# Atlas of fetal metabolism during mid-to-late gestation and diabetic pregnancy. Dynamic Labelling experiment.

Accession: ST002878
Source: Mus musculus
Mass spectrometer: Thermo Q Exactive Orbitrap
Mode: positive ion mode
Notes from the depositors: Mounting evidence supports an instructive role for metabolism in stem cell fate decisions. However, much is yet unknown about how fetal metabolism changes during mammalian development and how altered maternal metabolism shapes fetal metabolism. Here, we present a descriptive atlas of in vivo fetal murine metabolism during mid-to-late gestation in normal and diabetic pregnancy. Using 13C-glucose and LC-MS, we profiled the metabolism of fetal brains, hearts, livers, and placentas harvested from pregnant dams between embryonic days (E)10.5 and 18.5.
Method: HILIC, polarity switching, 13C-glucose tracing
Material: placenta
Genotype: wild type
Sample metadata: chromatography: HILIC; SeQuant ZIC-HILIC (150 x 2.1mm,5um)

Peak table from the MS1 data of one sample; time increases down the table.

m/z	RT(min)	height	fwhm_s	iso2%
153.0657	16.91	2.8e3	62	-
200.1642	16.91	2.8e3	31	-
262.9120	16.97	3.9e3	114	-
344.8868	16.97	3.8e3	28	-
141.0656	16.97	3.6e3	59	-
181.9385	17.02	8.5e3	45	-
215.0764	17.02	5.1e3	393	-
154.1224	17.02	4.2e3	387	-
163.1156	17.02	3.5e3	59	-
118.0903	17.02	2.6e3	27	-
528.8014	17.08	3.5e3	76	-
203.1066	17.08	3.1e3	120	-
96.0892	17.08	2.6e3	27	-
266.9141	17.14	1.3e4	177	-
117.0911	17.14	4.7e3	355	-
572.7912	17.14	4.7e3	120	-
280.8634	17.14	4.1e3	48	-
467.9860	17.14	4.0e3	65	-
162.9532	17.14	3.8e3	131	-
252.9277	17.14	3.7e3	90	-
282.2783	17.14	3.6e3	82	-
188.1281	17.14	3.4e3	127	-
212.0614	17.14	3.4e3	41	-
129.1386	17.14	3.3e3	17	-
200.1279	17.14	3.0e3	31	-
264.8888	17.14	2.9e3	31	-
191.1638	17.14	2.8e3	120	-
95.0607	17.20	7.4e4	83	-
109.1014	17.20	4.2e4	28	-
164.9298	17.20	2.1e4	178	-
252.0246	17.20	1.4e4	184	-
318.8993	17.20	1.1e4	97	-
240.9299	17.20	9.9e3	251	-
112.1084	17.20	6.1e3	79	-
140.9589	17.20	5.8e3	293	-
388.8507	17.20	5.5e3	121	-
566.7850	17.20	4.5e3	106	-
265.9177	17.20	4.0e3	147	-
402.0145	17.20	3.8e3	100	-
206.9429	17.20	3.8e3	114	-
296.9176	17.20	3.0e3	62	-
149.1323	17.20	2.7e3	79	-
278.2015	17.20	2.6e3	21	-
225.1229	17.20	2.6e3	52	-
229.1990	17.20	2.5e3	38	-
422.8380	17.25	7.7e3	161	-
130.9576	17.25	6.4e3	121	-
156.1381	17.25	3.2e3	86	-
140.1068	17.25	3.0e3	28	-
206.0667	17.25	2.9e3	117	-
224.1274	17.25	2.7e3	120	-
180.9637	17.31	2.3e4	188	-
444.8455	17.31	9.2e3	177	-
240.9178	17.31	4.9e3	171	-
528.8278	17.31	4.0e3	113	-
114.1189	17.31	2.8e3	38	-
366.8694	17.37	7.0e3	188	-
344.8891	17.37	5.6e3	62	-
272.9144	17.37	3.3e3	55	-
136.0214	17.43	4.8e4	274	-
200.1837	17.43	2.8e3	38	-
212.1640	17.49	4.3e3	411	-
232.0400	17.54	2.5e3	41	-
145.0970	17.54	2.4e3	28	-
400.8558	17.60	1.4e4	177	-
544.8042	17.60	6.1e3	187	-
279.1005	17.60	2.9e3	24	-
174.1204	17.60	2.2e3	34	-
466.8274	17.66	7.2e3	120	-
112.1082	17.66	5.5e3	199	-
131.0814	17.66	2.8e3	120	-
306.9013	17.66	2.5e3	41	-
95.0607	17.72	7.5e4	75	-
422.8634	17.72	1.5e4	342	-
460.8217	17.72	9.6e3	264	-
164.9203	17.72	3.9e3	160	-
225.1229	17.72	2.6e3	31	-
278.2016	17.72	2.6e3	24	-
87.0557	17.72	2.4e3	42	-
109.1014	17.77	4.5e4	211	-
316.1874	17.77	1.2e4	230	-
121.9662	17.77	5.1e3	307	-
484.8377	17.77	3.8e3	103	-
478.8327	17.77	3.5e3	28	-
160.9667	17.77	3.0e3	34	-
99.0444	17.77	3.0e3	48	-
332.1844	17.77	2.9e3	100	-
362.8968	17.83	1.6e4	247	-
300.8843	17.83	5.8e3	220	-
256.0583	17.83	5.0e3	237	-
112.1091	17.83	4.2e3	31	-
108.0446	17.83	3.1e3	20	-
212.0329	17.89	3.2e4	327	-
344.8891	17.89	5.9e3	149	-
220.9247	17.89	5.2e3	270	-
234.0890	17.89	3.7e3	100	-
292.8752	17.89	2.9e3	55	-
99.0807	17.89	2.7e3	93	-
96.0447	17.95	3.1e3	45	-
300.8967	18.00	1.7e4	251	-
426.8390	18.00	3.2e3	44	-
102.1280	18.00	2.9e3	58	-
130.0321	18.00	2.8e3	20	-
300.9093	18.00	2.4e3	31	-
242.9068	18.05	4.0e3	147	-
177.1272	18.05	4.0e3	276	-
243.9360	18.05	3.8e3	130	-
379.8729	18.05	3.5e3	122	-
462.8555	18.05	3.4e3	100	-
156.1382	18.05	3.3e3	78	-
153.0657	18.05	3.0e3	34	-
165.0908	18.05	2.5e3	20	-
112.1162	18.11	5.0e3	34	-
88.0220	18.11	2.4e3	41	-
171.1202	18.11	2.3e3	34	-
218.9361	18.17	5.3e3	320	-
124.0968	18.17	3.7e3	76	-
83.0860	18.17	3.6e3	137	-
212.0609	18.17	3.6e3	101	-
215.0160	18.17	2.5e3	34	-
112.0757	18.23	4.9e3	21	-
172.1693	18.23	3.4e3	72	-
96.0892	18.23	2.7e3	30	-
110.0715	18.29	4.1e3	221	-
392.2863	18.29	2.6e3	34	-
271.1428	18.34	5.1e3	24	-
149.0960	18.34	3.2e3	27	-
478.8325	18.34	2.3e3	21	-
110.1047	18.40	4.8e3	387	-
136.1119	18.40	2.9e3	74	-
277.1790	18.40	2.9e3	34	-
163.1155	18.40	2.8e3	34	-
317.9416	18.40	2.5e3	45	-
120.0809	18.40	2.4e3	41	-
119.0396	18.46	3.6e4	123	-
112.1163	18.46	4.0e3	21	-
140.1068	18.46	2.7e3	41	-
135.0763	18.46	2.5e3	24	-
118.0820	18.51	2.8e3	21	-
232.0401	18.51	2.7e3	21	-
198.1234	18.57	4.6e3	427	-
101.0793	18.57	3.4e3	71	-
79.0194	18.57	3.1e3	24	-
85.0652	18.57	3.1e3	61	-
98.9845	18.57	2.9e3	24	-
334.9602	18.57	2.7e3	17	-
87.0445	18.57	2.6e3	65	-
159.0762	18.63	3.7e3	191	-
774.7754	18.63	3.0e3	27	-
137.0708	18.68	3.4e3	147	-
360.8632	18.74	1.4e4	393	-
299.9561	18.74	2.9e3	44	-
227.1022	18.80	4.1e3	211	-
212.1144	18.80	4.1e3	113	-
440.8739	18.80	3.9e3	67	-
160.9667	18.80	3.3e3	34	-
187.0963	18.80	3.2e3	17	-
462.8555	18.80	2.9e3	54	-
95.0607	18.85	7.1e4	53	-
378.8738	18.85	2.0e4	319	-
234.1331	18.85	5.0e3	410	-
112.1161	18.85	4.3e3	40	-
326.8805	18.85	4.2e3	147	-
200.9380	18.85	3.5e3	20	-
224.1274	18.85	3.3e3	33	-
153.0657	18.85	2.9e3	30	-
423.8637	18.85	2.8e3	20	-
454.8137	18.91	4.3e3	134	-
438.8828	18.91	3.8e3	55	-
171.1009	18.91	3.2e3	53	-
189.1725	18.91	2.9e3	47	-
206.9429	18.91	2.8e3	27	-
439.8396	18.97	5.6e3	382	-
404.8575	18.97	4.3e3	190	-
446.8443	18.97	3.4e3	20	-
550.8099	18.97	3.1e3	37	-
144.9272	19.02	7.2e4	47	-
232.1648	19.02	1.3e4	70	-
96.0892	19.02	2.5e3	27	-
297.9249	19.07	7.9e3	382	-
126.0547	19.07	4.4e3	40	-
314.1783	19.07	3.4e3	53	-
231.1336	19.13	3.1e3	166	-
528.8272	19.13	2.9e3	30	-
191.1276	19.13	2.6e3	30	-
438.8400	19.18	2.3e4	375	-
213.0939	19.18	2.3e4	73	-
110.0966	19.18	2.9e3	64	-
566.7854	19.18	2.8e3	43	-
152.1068	19.18	2.8e3	97	-
400.8818	19.24	1.1e4	343	-
314.2371	19.24	5.7e3	87	-
274.9589	19.24	3.8e3	81	-
188.1282	19.24	3.1e3	50	-
235.0750	19.24	2.6e3	36	-
299.9561	19.30	3.7e3	116	-
191.1638	19.30	2.5e3	20	-
380.8965	19.30	2.5e3	36	-
112.0758	19.35	5.9e3	74	-
141.0656	19.35	3.5e3	155	-
377.9330	19.35	3.0e3	43	-
151.0863	19.35	2.8e3	37	-
232.0400	19.35	2.8e3	47	-
168.1381	19.35	2.7e3	33	-
135.0763	19.35	2.7e3	30	-
130.0498	19.41	5.3e3	413	-
169.1334	19.41	3.9e3	285	-
87.0445	19.41	3.1e3	50	-
308.2171	19.46	2.7e4	80	-
356.8908	19.46	5.1e3	358	-
225.1229	19.46	3.4e3	77	-
96.0447	19.46	3.2e3	27	-
258.9664	19.46	2.9e3	40	-
322.9095	19.52	3.6e3	40	-
242.9067	19.52	2.7e3	27	-
212.0746	19.57	4.9e3	104	-
156.0419	19.57	3.8e3	126	-
367.9104	19.57	3.0e3	33	-
173.0919	19.63	4.0e3	400	-
663.9654	19.63	3.4e3	37	-
431.8896	19.63	3.4e3	23	-
471.8819	19.63	3.3e3	27	-
186.1487	19.63	3.2e3	135	-
209.0597	19.63	3.2e3	212	-
199.0959	19.63	2.9e3	40	-
99.0807	19.63	2.8e3	47	-
120.1020	19.63	2.6e3	23	-
171.1012	19.68	3.4e3	50	-
99.0443	19.68	3.2e3	67	-
260.9426	19.68	2.9e3	30	-
112.0758	19.74	6.2e3	27	-
126.0544	19.74	4.8e3	33	-
353.9331	19.74	4.2e3	80	-
376.9365	19.74	3.2e3	27	-
202.0682	19.80	1.5e4	365	-
277.1790	19.80	3.1e3	33	-
259.9639	19.80	3.1e3	47	-
279.1005	19.80	2.9e3	114	-
244.9448	19.85	5.2e3	368	-
322.9043	19.85	5.0e3	50	-
379.8728	19.85	4.0e3	46	-
160.9667	19.85	3.1e3	70	-
197.1168	19.85	3.0e3	23	-
136.1119	19.85	2.8e3	20	-
542.8136	19.91	4.5e3	298	-
234.0889	19.96	4.9e3	100	-
240.9427	19.96	4.0e3	192	-
534.8395	19.96	3.2e3	40	-
156.1381	19.96	3.0e3	37	-
95.0607	20.02	7.3e4	53	-
298.9222	20.02	6.0e3	352	-
150.1123	20.02	4.9e3	438	-
165.0545	20.02	3.4e3	89	-
167.1428	20.02	3.0e3	46	-
101.0793	20.02	2.9e3	50	-
138.0172	20.02	2.6e3	17	-
102.1281	20.02	2.3e3	33	-
362.0219	20.13	3.5e3	20	-
207.1741	20.13	3.1e3	53	-
374.9024	20.18	9.1e4	340	-
112.0756	20.18	5.3e3	26	-
298.9589	20.18	4.3e3	149	-
227.1023	20.18	3.6e3	23	-
656.8060	20.18	3.6e3	23	-
300.9093	20.29	3.6e3	113	-
87.0445	20.29	2.9e3	23	-
85.0652	20.29	2.7e3	33	-
209.1538	20.29	2.5e3	23	-
376.8370	20.35	3.0e3	23	-
88.0761	20.40	8.1e4	23	-
237.0760	20.40	2.7e3	30	-
452.8794	20.46	2.3e4	319	-
516.8583	20.51	3.2e3	26	-
159.0762	20.51	3.1e3	60	-
390.8762	20.57	1.3e4	299	-
376.9369	20.57	3.3e3	23	-
141.0656	20.57	3.2e3	89	-
516.8299	20.57	3.0e3	30	-
126.0548	20.63	4.6e3	40	-
373.9443	20.63	3.9e3	46	-
663.9661	20.63	3.7e3	27	-
274.9312	20.63	3.6e3	56	-
138.0912	20.63	3.0e3	63	-
88.0761	20.68	8.5e4	26	-
334.9099	20.68	1.2e4	289	-
353.9202	20.68	7.6e3	252	-
290.9174	20.68	6.6e3	103	-
118.0686	20.68	3.9e3	410	-
282.9247	20.68	3.2e3	43	-
156.1382	20.68	2.9e3	49	-
277.0943	20.68	2.8e3	20	-
209.0684	20.73	1.7e4	292	-
690.7948	20.73	8.9e3	293	-
223.9798	20.73	5.3e3	235	-
410.0169	20.73	3.1e3	53	-
585.9893	20.79	4.9e3	306	-
160.9667	20.79	4.0e3	30	-
264.1587	20.79	3.2e3	46	-
216.0657	20.84	7.9e3	293	-
221.0167	20.84	7.8e3	336	-
112.0755	20.84	5.8e3	40	-
353.9332	20.84	5.0e3	169	-
138.0172	20.84	3.6e3	73	-
322.9044	20.84	3.5e3	66	-
110.0715	20.84	3.0e3	96	-
179.9901	20.90	1.5e4	290	-
224.1272	20.90	4.0e3	89	-
149.0959	20.90	3.1e3	50	-
786.7808	20.90	2.9e3	63	-
194.1367	20.90	2.8e3	116	-
212.1053	20.96	4.4e4	323	-
376.8993	20.96	9.2e3	279	-
194.0979	20.96	7.0e3	248	-
450.0094	20.96	6.6e3	255	-
234.0891	20.96	5.7e3	13	-
80.0211	20.96	5.1e3	611	-
354.9174	20.96	5.1e3	252	-
274.9589	20.96	4.4e3	202	-
184.9196	20.96	3.8e3	43	-
262.1431	20.96	3.0e3	73	-
195.1378	20.96	3.0e3	59	-
532.8324	20.96	2.9e3	53	-
168.1381	20.96	2.6e3	23	-
95.0607	21.01	6.8e4	36	-
196.9667	21.01	3.4e4	324	-
256.9330	21.01	2.0e4	289	-
300.9218	21.01	1.1e4	269	-
178.9559	21.01	1.0e4	255	-
338.8942	21.01	9.6e3	269	-
280.9828	21.01	7.5e3	329	-
236.0810	21.01	5.4e3	293	-
137.0247	21.01	5.1e3	438	-
212.0619	21.01	4.4e3	76	-
108.0446	21.01	3.8e3	129	-
371.1000	21.01	3.6e3	132	-
347.9651	21.01	3.6e3	129	-
158.0963	21.01	3.6e3	23	-
191.1637	21.01	3.5e3	132	-
193.1583	21.01	3.4e3	23	-
300.9093	21.01	3.1e3	83	-
120.0236	21.06	9.5e4	221	-
375.9029	21.06	1.4e4	344	-
394.8891	21.06	5.6e3	228	-
476.8366	21.06	5.0e3	269	-
204.1228	21.06	3.5e3	56	-
83.0860	21.06	3.4e3	149	-
109.1014	21.12	3.9e4	26	-
276.9404	21.12	7.2e3	255	-
271.1428	21.12	5.5e3	165	-
496.8687	21.12	5.0e3	313	-
187.1074	21.12	4.7e3	434	-
418.8919	21.12	4.6e3	327	-
231.1337	21.12	3.5e3	56	-
140.9713	21.17	3.6e4	396	-
445.1637	21.17	2.6e4	169	-
416.8709	21.17	9.4e3	276	-
612.8168	21.17	6.0e3	296	-
254.0629	21.17	5.6e3	239	-
656.2501	21.17	4.5e3	126	-
366.8687	21.17	4.0e3	33	-
317.9418	21.17	3.4e3	23	-
169.1334	21.17	3.3e3	23	-
87.0445	21.17	2.9e3	30	-
88.0761	21.23	8.2e4	40	-
136.0214	21.23	5.4e4	46	-
125.0597	21.23	4.3e3	438	-
340.8812	21.23	3.8e3	46	-
482.8456	21.23	3.5e3	26	-
152.0704	21.23	3.4e3	56	-
200.9382	21.23	3.4e3	53	-
434.8691	21.23	2.9e3	23	-
151.0751	21.23	2.9e3	33	-
158.0268	21.23	2.7e3	30	-
126.0546	21.28	4.5e3	16	-
534.8401	21.28	3.0e3	63	-
186.9117	21.28	2.8e3	30	-
188.1282	21.39	3.5e3	49	-
296.9254	21.45	7.8e4	379	-
95.0607	21.45	6.3e4	20	-
218.9483	21.45	4.2e4	389	-
90.0917	21.45	3.8e4	493	-
145.0186	21.45	2.3e4	242	-
219.9825	21.45	2.1e4	334	-
142.0054	21.45	8.3e3	272	-
446.1665	21.45	5.9e3	99	-
212.1276	21.45	5.2e3	230	-
316.9120	21.45	5.0e3	209	-
299.9560	21.45	4.6e3	93	-
200.1279	21.45	4.1e3	109	-
100.9792	21.45	3.9e3	172	-
240.9428	21.45	3.4e3	49	-
440.8370	21.45	3.1e3	40	-
555.8136	21.45	2.6e3	20	-
234.0644	21.50	4.6e3	53	-
340.9149	21.50	4.4e3	320	-
258.9664	21.50	4.4e3	43	-
140.0704	21.50	4.2e3	116	-
284.9198	21.50	3.9e3	53	-
199.0001	21.50	3.7e3	149	-
212.1083	21.56	2.0e4	248	-
